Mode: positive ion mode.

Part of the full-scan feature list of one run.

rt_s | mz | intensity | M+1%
170 | 126.965 | 7.3e0 | -
170 | 100.512 | 7.1e0 | -
170 | 130.010 | 7.1e0 | -
171 | 233.151 | 2.6e1 | -
171 | 111.018 | 1.6e1 | -
171 | 259.048 | 1.4e1 | -
171 | 220.054 | 9.1e0 | -
171 | 102.097 | 5.1e0 | -
172 | 132.103 | 1.3e1 | -
172 | 155.000 | 1.2e1 | -
172 | 114.975 | 9.6e0 | -
173 | 126.957 | 6.1e0 | -
174 | 102.089 | 7.1e0 | -
174 | 116.077 | 5.1e0 | -
176 | 475.174 | 3.4e1 | -
176 | 111.019 | 2.5e1 | -
176 | 139.022 | 3.0e0 | -
177 | 139.987 | 7.5e0 | -
179 | 182.993 | 6.1e0 | -
179 | 131.972 | 3.4e0 | -
179 | 157.088 | 4.1e0 | -
180 | 229.160 | 8.1e0 | -
181 | 115.968 | 7.1e0 | -
181 | 102.013 | 4.6e0 | -
181 | 236.957 | 4.1e0 | -
182 | 158.001 | 2.0e1 | -
183 | 302.204 | 7.8e0 | -
183 | 104.109 | 2.0e0 | -
183 | 169.977 | 1.0e1 | -
183 | 474.275 | 5.1e0 | -
184 | 111.985 | 1.0e1 | -
184 | 159.964 | 1.1e1 | -
184 | 100.010 | 3.0e0 | -
184 | 141.004 | 2.0e0 | -
185 | 143.952 | 4.1e0 | -
185 | 102.016 | 8.5e0 | -
185 | 117.937 | 8.1e0 | -
186 | 130.009 | 1.1e1 | -
186 | 143.051 | 5.1e0 | -
187 | 158.007 | 1.7e1 | -
188 | 110.017 | 1.3e1 | -
188 | 202.959 | 4.1e0 | -
188 | 102.094 | 6.1e0 | -
189 | 100.507 | 7.9e0 | -
189 | 144.988 | 4.1e0 | -
189 | 117.092 | 4.1e0 | -
190 | 111.982 | 1.7e1 | -
190 | 124.958 | 2.0e0 | -
190 | 145.931 | 1.0e1 | -
191 | 112.020 | 9.9e0 | -
191 | 253.076 | 4.1e0 | -
191 | 126.954 | 3.0e0 | -
192 | 146.062 | 2.0e1 | -
192 | 102.013 | 4.1e0 | -
193 | 100.009 | 4.1e0 | -
193 | 111.019 | 2.5e1 | -
194 | 166.080 | 8.1e0 | -
194 | 100.513 | 1.1e1 | -
194 | 156.969 | 8.1e0 | -
195 | 331.880 | 2.0e0 | -
195 | 186.957 | 3.1e1 | -
196 | 110.018 | 8.1e0 | -
196 | 202.955 | 5.1e0 | -
196 | 438.162 | 4.1e0 | -
196 | 110.023 | 1.0e1 | -
197 | 117.937 | 7.1e0 | -
197 | 154.993 | 1.1e1 | -
199 | 169.981 | 8.1e0 | -
200 | 283.180 | 1.2e1 | -
200 | 143.047 | 3.0e0 | -
201 | 158.006 | 2.1e1 | -
201 | 100.509 | 1.0e1 | -
201 | 582.167 | 3.0e0 | -
202 | 263.140 | 8.1e0 | -
202 | 489.282 | 4.1e0 | -
203 | 130.005 | 7.1e0 | -
203 | 111.521 | 4.1e0 | -
204 | 159.968 | 7.6e0 | -
205 | 139.025 | 4.1e0 | -
205 | 195.917 | 4.1e0 | -
206 | 114.971 | 1.1e1 | -
206 | 101.966 | 2.0e0 | -
207 | 110.023 | 1.1e1 | -
208 | 186.959 | 2.8e1 | -
208 | 236.940 | 6.1e0 | -
209 | 126.949 | 4.1e0 | -
209 | 130.001 | 5.0e0 | -
210 | 112.961 | 1.4e1 | -
212 | 114.967 | 1.3e1 | -
212 | 110.021 | 9.1e0 | -
213 | 347.142 | 9.4e0 | -
213 | 171.991 | 8.0e0 | -
213 | 171.159 | 3.0e0 | -
213 | 146.969 | 2.0e0 | -
214 | 117.095 | 9.1e0 | -
214 | 130.154 | 6.1e0 | -
214 | 159.964 | 7.1e0 | -
216 | 608.599 | 9.1e0 | -
216 | 156.969 | 6.1e0 | -
216 | 612.126 | 4.1e0 | -
216 | 201.007 | 5.1e0 | -
216 | 748.027 | 2.0e0 | -
216 | 474.254 | 2.0e0 | -
217 | 693.073 | 2.4e1 | -
217 | 169.981 | 1.1e1 | -
217 | 100.512 | 8.1e0 | -
217 | 111.524 | 5.1e0 | -
218 | 437.171 | 1.4e1 | -
218 | 130.164 | 1.2e1 | -
219 | 158.008 | 1.9e1 | -
219 | 449.119 | 1.5e1 | -
219 | 169.977 | 1.1e1 | -
220 | 450.100 | 6.1e0 | -
220 | 143.956 | 8.7e0 | -
221 | 210.943 | 2.0e0 | -
221 | 111.021 | 3.0e1 | -
221 | 565.153 | 5.1e0 | -
222 | 406.171 | 1.4e1 | -
222 | 450.089 | 3.0e0 | -
222 | 171.996 | 1.3e1 | -
222 | 112.961 | 8.3e0 | -
223 | 186.960 | 3.3e1 | -
223 | 237.113 | 4.5e0 | -
223 | 112.018 | 1.1e1 | -
223 | 116.978 | 4.1e0 | -
226 | 158.002 | 1.9e1 | -
226 | 156.971 | 8.1e0 | -
226 | 451.123 | 5.4e0 | -
226 | 265.154 | 2.5e1 | -
227 | 115.965 | 1.5e1 | -
227 | 635.074 | 3.3e1 | -
227 | 597.153 | 3.1e1 | -
227 | 338.552 | 3.0e1 | -
227 | 608.614 | 2.1e1 | -
227 | 339.062 | 1.2e1 | -
227 | 111.520 | 4.1e0 | -
228 | 724.071 | 1.4e1 | -
228 | 924.626 | 1.4e1 | -
228 | 673.059 | 4.1e0 | -
228 | 565.110 | 4.1e0 | -
228 | 318.216 | 1.3e1 | -
228 | 633.570 | 3.0e0 | -
229 | 112.015 | 1.1e1 | -
229 | 727.204 | 2.4e1 | -
229 | 581.882 | 7.6e0 | -
230 | 338.557 | 1.9e1 | -
231 | 117.935 | 7.1e0 | -
231 | 140.992 | 3.0e0 | -
231 | 681.095 | 1.2e1 | -
231 | 141.093 | 3.0e0 | -
232 | 634.057 | 3.0e1 | -
232 | 636.049 | 1.0e1 | -
232 | 598.166 | 7.1e0 | -
232 | 339.043 | 5.1e0 | -
232 | 600.595 | 7.1e0 | -
233 | 618.073 | 2.1e1 | -
233 | 112.962 | 1.4e1 | -
233 | 158.003 | 1.7e1 | -
233 | 328.030 | 1.5e1 | -
234 | 100.511 | 1.0e1 | -
235 | 209.155 | 2.8e1 | -
235 | 112.018 | 1.1e1 | -
235 | 140.960 | 4.1e0 | -
235 | 451.144 | 4.1e0 | -
235 | 643.154 | 3.4e1 | -
235 | 177.057 | 9.1e0 | -
235 | 112.957 | 9.1e0 | -
236 | 645.151 | 6.1e0 | -
236 | 111.020 | 3.1e1 | -
236 | 110.021 | 1.1e1 | -
237 | 757.205 | 1.5e1 | -
237 | 117.958 | 7.1e0 | -
237 | 139.990 | 4.2e0 | -
237 | 126.961 | 3.3e0 | -
237 | 129.950 | 3.0e0 | -
238 | 112.013 | 1.2e1 | -
238 | 102.092 | 7.1e0 | -
238 | 115.968 | 1.5e1 | -
239 | 147.042 | 7.1e0 | -
239 | 158.002 | 1.7e1 | -
239 | 130.004 | 6.1e0 | -
239 | 137.968 | 4.1e0 | -
240 | 111.986 | 1.3e1 | -
240 | 112.018 | 1.1e1 | -
241 | 207.139 | 1.2e1 | -
242 | 111.979 | 1.6e1 | -
242 | 156.995 | 3.0e0 | -
242 | 432.274 | 2.3e1 | -
243 | 159.966 | 5.4e0 | -
243 | 1184.229 | 3.0e1 | -
243 | 618.559 | 2.4e1 | -
243 | 708.077 | 1.8e1 | -
243 | 246.189 | 1.0e1 | -
243 | 139.995 | 5.1e0 | -
243 | 1180.254 | 4.1e0 | -
243 | 116.973 | 3.0e0 | -
244 | 548.142 | 3.5e1 | -
244 | 727.200 | 3.0e1 | -
245 | 611.160 | 3.2e1 | -
246 | 112.020 | 1.1e1 | -
246 | 117.965 | 8.1e0 | -
247 | 159.959 | 8.6e0 | -
247 | 112.953 | 7.2e0 | -
247 | 151.041 | 2.8e1 | -
247 | 111.019 | 2.4e1 | -
247 | 208.937 | 3.0e0 | -
248 | 773.190 | 2.3e1 | -
249 | 956.137 | 9.1e0 | -
249 | 201.002 | 4.1e0 | -
249 | 587.137 | 2.9e1 | -
249 | 666.078 | 7.1e0 | -
250 | 1182.190 | 1.5e1 | -
250 | 111.981 | 9.4e0 | -
250 | 115.964 | 8.1e0 | -
250 | 594.130 | 1.1e1 | -
250 | 112.013 | 7.2e0 | -
251 | 331.547 | 8.1e0 | -
252 | 177.113 | 5.1e0 | -
252 | 113.013 | 2.0e0 | -
253 | 110.018 | 1.7e1 | -
253 | 177.055 | 2.0e1 | -
253 | 112.966 | 9.1e0 | -
253 | 111.519 | 3.0e0 | -
254 | 476.310 | 2.3e1 | -
254 | 115.966 | 1.2e1 | -
254 | 100.510 | 1.0e1 | -
254 | 145.929 | 8.1e0 | -
254 | 140.998 | 6.1e0 | -
255 | 199.981 | 5.1e0 | -
255 | 137.989 | 3.8e0 | -
255 | 237.107 | 3.6e0 | -
256 | 612.150 | 5.1e0 | -
256 | 1228.236 | 2.0e0 | -
257 | 1243.252 | 3.1e1 | -
257 | 182.980 | 1.5e1 | -
257 | 813.182 | 2.0e0 | -
257 | 112.957 | 1.2e1 | -
257 | 531.039 | 8.8e0 | -
257 | 646.095 | 6.1e0 | -
257 | 151.049 | 3.0e0 | -
258 | 156.975 | 7.1e0 | -
258 | 143.113 | 6.1e0 | -
258 | 111.524 | 4.1e0 | -
259 | 126.964 | 6.1e0 | -
259 | 497.118 | 2.0e0 | -
259 | 833.991 | 2.0e0 | -
259 | 463.124 | 2.0e0 | -
260 | 100.507 | 9.1e0 | -
260 | 114.977 | 7.1e0 | -
260 | 117.937 | 6.0e0 | -
260 | 137.968 | 6.2e0 | -
261 | 117.941 | 9.1e0 | -
261 | 816.244 | 5.5e0 | -
261 | 112.018 | 2.2e1 | -
261 | 130.011 | 9.1e0 | -
261 | 100.006 | 3.0e0 | -
261 | 635.162 | 2.0e0 | -
262 | 193.928 | 3.0e0 | -
262 | 102.096 | 8.1e0 | -
262 | 303.882 | 7.1e0 | -
262 | 536.245 | 5.6e0 | -
263 | 179.072 | 3.5e1 | -
263 | 566.182 | 1.7e1 | -
263 | 755.185 | 1.6e1 | -
263 | 115.963 | 1.2e1 | -
264 | 841.135 | 2.3e1 | -
264 | 771.204 | 1.6e1 | -
264 | 809.139 | 1.3e1 | -
265 | 785.188 | 1.9e1 | -
265 | 142.967 | 1.1e1 | -
265 | 792.344 | 6.1e0 | -
267 | 611.179 | 1.4e1 | -
268 | 648.112 | 4.1e0 | -
269 | 486.217 | 2.0e0 | -
270 | 736.762 | 1.2e1 | -
270 | 159.962 | 7.6e0 | -
270 | 542.211 | 5.1e0 | -
271 | 171.996 | 1.7e1 | -
271 | 653.132 | 3.5e1 | -
271 | 682.138 | 1.5e1 | -
272 | 112.021 | 2.3e1 | -
272 | 102.088 | 6.1e0 | -
272 | 114.973 | 1.5e1 | -
272 | 415.120 | 3.0e0 | -
273 | 169.977 | 1.4e1 | -
273 | 611.164 | 1.2e1 | -
273 | 496.230 | 7.8e0 | -
273 | 112.017 | 1.9e1 | -
273 | 139.990 | 7.1e0 | -
273 | 186.006 | 3.0e0 | -
274 | 262.846 | 3.0e0 | -
276 | 110.017 | 1.4e1 | -
276 | 130.008 | 6.1e0 | -
277 | 144.997 | 4.1e0 | -
277 | 581.154 | 2.6e1 | -
277 | 111.521 | 5.1e0 | -
278 | 347.172 | 2.2e1 | -
278 | 100.511 | 1.2e1 | -
278 | 577.167 | 1.5e1 | -
278 | 639.164 | 9.1e0 | -
278 | 486.046 | 4.1e0 | -
279 | 340.087 | 3.3e1 | -
279 | 130.012 | 8.4e0 | -
279 | 159.963 | 1.0e1 | -
279 | 137.062 | 9.7e0 | -
279 | 621.139 | 7.2e0 | -
280 | 457.219 | 3.0e0 | -
281 | 115.968 | 1.5e1 | -
281 | 344.257 | 6.1e0 | -
281 | 182.989 | 1.2e1 | -
281 | 145.932 | 1.1e1 | -
282 | 124.964 | 3.0e0 | -
282 | 171.999 | 1.3e1 | -
282 | 116.972 | 3.8e0 | -
283 | 142.963 | 5.1e0 | -
283 | 124.955 | 3.0e0 | -
283 | 112.019 | 1.8e1 | -
283 | 112.966 | 9.4e0 | -
283 | 129.957 | 3.0e0 | -
284 | 596.168 | 7.1e0 | -
284 | 126.967 | 5.1e0 | -
284 | 149.030 | 3.0e0 | -
284 | 102.092 | 8.1e0 | -
284 | 155.971 | 6.1e0 | -
284 | 433.130 | 6.1e0 | -
285 | 139.997 | 1.2e1 | -
286 | 159.964 | 9.4e0 | -
286 | 512.111 | 2.0e0 | -
287 | 112.958 | 1.2e1 | -
287 | 236.173 | 5.1e0 | -
288 | 114.972 | 1.2e1 | -
288 | 577.164 | 1.8e1 | -
288 | 149.951 | 5.1e0 | -
289 | 117.934 | 8.1e0 | -
290 | 854.142 | 3.3e1 | -
290 | 186.957 | 2.9e1 | -
290 | 100.512 | 1.0e1 | -
291 | 428.077 | 2.1e1 | -
291 | 812.696 | 1.3e1 | -
291 | 855.146 | 3.0e1 | 50
291 | 332.085 | 2.4e1 | -
291 | 813.164 | 1.2e1 | -
291 | 398.075 | 1.1e1 | -
291 | 156.978 | 7.1e0 | -
291 | 744.651 | 4.2e0 | -
292 | 1595.352 | 2.2e1 | -
292 | 827.153 | 1.6e1 | -
292 | 145.936 | 1.6e1 | -
292 | 1594.388 | 1.3e1 | -
292 | 780.191 | 4.1e0 | -
292 | 770.202 | 1.4e1 | -
293 | 793.202 | 2.8e1 | -
293 | 130.007 | 7.1e0 | -
293 | 102.094 | 4.1e0 | -
293 | 817.170 | 3.0e0 | -
294 | 595.177 | 2.3e1 | -
294 | 577.150 | 2.2e1 | -
294 | 102.025 | 6.1e0 | -
294 | 596.281 | 5.1e0 | -
294 | 656.208 | 3.2e1 | -
295 | 100.509 | 1.1e1 | -
295 | 149.949 | 8.1e0 | -
296 | 100.016 | 3.0e0 | -
296 | 182.983 | 1.0e1 | -
296 | 282.237 | 2.0e0 | -
297 | 404.157 | 2.0e0 | -
297 | 112.016 | 1.9e1 | -
297 | 112.964 | 1.3e1 | -
298 | 111.979 | 1.5e1 | -
298 | 139.022 | 5.1e0 | -
300 | 578.140 | 6.1e0 | -
300 | 112.957 | 1.2e1 | -
300 | 117.933 | 7.1e0 | -
300 | 201.006 | 6.1e0 | -
301 | 671.189 | 2.4e1 | 21
301 | 129.958 | 5.1e0 | -
302 | 158.001 | 1.7e1 | -
302 | 531.161 | 2.0e0 | -
302 | 186.957 | 3.3e1 | -
302 | 114.969 | 8.9e0 | -
302 | 102.021 | 7.1e0 | -
303 | 102.094 | 6.1e0 | -
303 | 596.280 | 5.9e0 | -
303 | 111.518 | 4.1e0 | -
303 | 156.972 | 1.3e1 | -
303 | 237.113 | 9.8e0 | -
303 | 131.983 | 7.1e0 | -
304 | 611.189 | 1.5e1 | -
304 | 100.015 | 5.1e0 | -
304 | 171.155 | 3.0e0 | -
304 | 111.987 | 2.2e1 | -
305 | 182.187 | 9.1e0 | -
305 | 144.984 | 4.1e0 | -
305 | 117.964 | 8.1e0 | -
305 | 117.939 | 6.1e0 | -
306 | 110.021 | 2.0e1 | -
306 | 145.045 | 3.0e0 | -
306 | 126.955 | 4.1e0 | -
306 | 789.256 | 3.0e0 | -
307 | 143.963 | 6.2e0 | -
